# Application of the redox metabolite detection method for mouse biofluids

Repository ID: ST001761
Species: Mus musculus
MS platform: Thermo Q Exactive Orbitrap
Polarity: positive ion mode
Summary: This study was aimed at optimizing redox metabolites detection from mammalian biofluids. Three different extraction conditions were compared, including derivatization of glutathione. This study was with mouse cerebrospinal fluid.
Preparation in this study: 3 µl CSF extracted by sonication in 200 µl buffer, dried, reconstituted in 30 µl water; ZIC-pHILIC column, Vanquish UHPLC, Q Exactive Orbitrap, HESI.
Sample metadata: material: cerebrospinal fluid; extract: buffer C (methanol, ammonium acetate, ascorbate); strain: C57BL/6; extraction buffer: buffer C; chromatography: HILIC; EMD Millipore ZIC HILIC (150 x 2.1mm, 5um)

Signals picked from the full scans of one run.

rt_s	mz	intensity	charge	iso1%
885	409.183	3.4e4	-	-
885	322.295	3.3e4	-	-
885	248.123	3.1e4	-	-
885	358.980	3.1e4	-	-
885	465.376	3.0e4	-	-
885	126.091	2.5e4	-	-
885	242.914	2.4e4	-	-
885	196.105	2.0e4	-	-
885	99.055	2.0e4	-	-
885	173.153	1.9e4	-	-
885	159.100	1.8e4	-	-
885	293.174	1.8e4	-	-
886	176.116	8.1e4	-	-
886	226.097	3.0e4	-	-
886	287.221	3.0e4	-	-
886	230.139	2.8e4	-	-
886	305.268	2.5e4	-	-
886	157.122	2.5e4	-	-
886	96.081	2.3e4	-	-
886	140.082	2.0e4	-	-
888	175.127	3.6e4	-	-
888	70.065	3.1e4	-	-
888	163.112	2.1e4	-	-
888	136.076	1.9e4	-	-
889	207.109	6.1e4	-	-
889	175.113	4.7e4	-	-
889	200.164	4.2e4	-	-
889	438.378	3.4e4	-	-
889	167.104	3.3e4	-	-
889	187.132	3.2e4	-	-
889	556.441	2.6e4	-	-
889	394.352	2.3e4	-	-
889	127.123	2.3e4	-	-
889	152.082	2.2e4	-	-
889	417.238	2.2e4	-	-
889	400.305	1.9e4	-	-
889	512.415	1.9e4	-	-
889	203.143	1.8e4	-	-
891	138.105	3.5e4	-	-
891	229.235	3.2e4	-	-
891	117.102	3.2e4	-	-
891	408.272	3.1e4	-	-
891	126.103	3.0e4	-	-
892	526.431	3.0e4	-	-
892	91.054	2.6e4	-	-
892	312.167	2.5e4	-	-
892	122.084	2.3e4	-	-
894	137.984	3.3e4	-	-
894	103.131	2.9e4	-	-
894	181.122	2.7e4	-	-
894	190.050	2.6e4	-	-
894	234.134	2.0e4	-	-
894	118.065	2.0e4	-	-
895	120.972	5.3e4	-	-
895	252.123	3.3e4	-	-
895	208.191	2.8e4	-	-
895	211.169	2.6e4	-	-
895	405.299	2.1e4	-	-
897	130.933	3.2e4	-	-
897	268.190	2.9e4	-	-
897	164.128	2.7e4	-	-
897	336.310	2.2e4	-	-
897	74.079	2.2e4	-	-
898	237.169	3.0e4	-	-
898	100.039	2.8e4	-	-
898	350.326	2.7e4	-	-
898	223.096	2.3e4	-	-
900	197.154	2.6e4	-	-
900	380.336	2.2e4	-	-
900	247.226	2.1e4	-	-
901	195.974	3.5e4	-	-
901	280.162	2.6e4	-	-
901	193.122	2.3e4	-	-
901	200.201	1.8e4	-	-
903	203.223	2.9e4	-	-
903	183.138	2.3e4	-	-
903	166.046	2.0e4	-	-
903	155.154	2.0e4	-	-
904	139.018	1.0e5	-	-
904	125.038	4.4e4	-	-
904	157.086	2.4e4	-	-
904	180.102	2.4e4	-	-
904	217.107	2.3e4	-	-
904	129.066	2.3e4	-	-
904	278.269	2.1e4	-	-
904	182.024	2.0e4	-	-
906	138.055	3.1e4	-	-
906	570.456	2.7e4	-	-
906	87.044	2.4e4	-	-
906	185.154	2.3e4	-	-
906	254.175	2.1e4	-	-
906	312.228	2.1e4	-	-
906	121.101	2.1e4	-	-
907	260.912	2.6e4	-	-
907	368.424	2.0e4	-	-
907	472.339	1.9e4	-	-
907	154.097	1.8e4	-	-
909	180.044	1.9e4	-	-
910	178.123	3.3e4	-	-
910	126.091	2.2e4	-	-
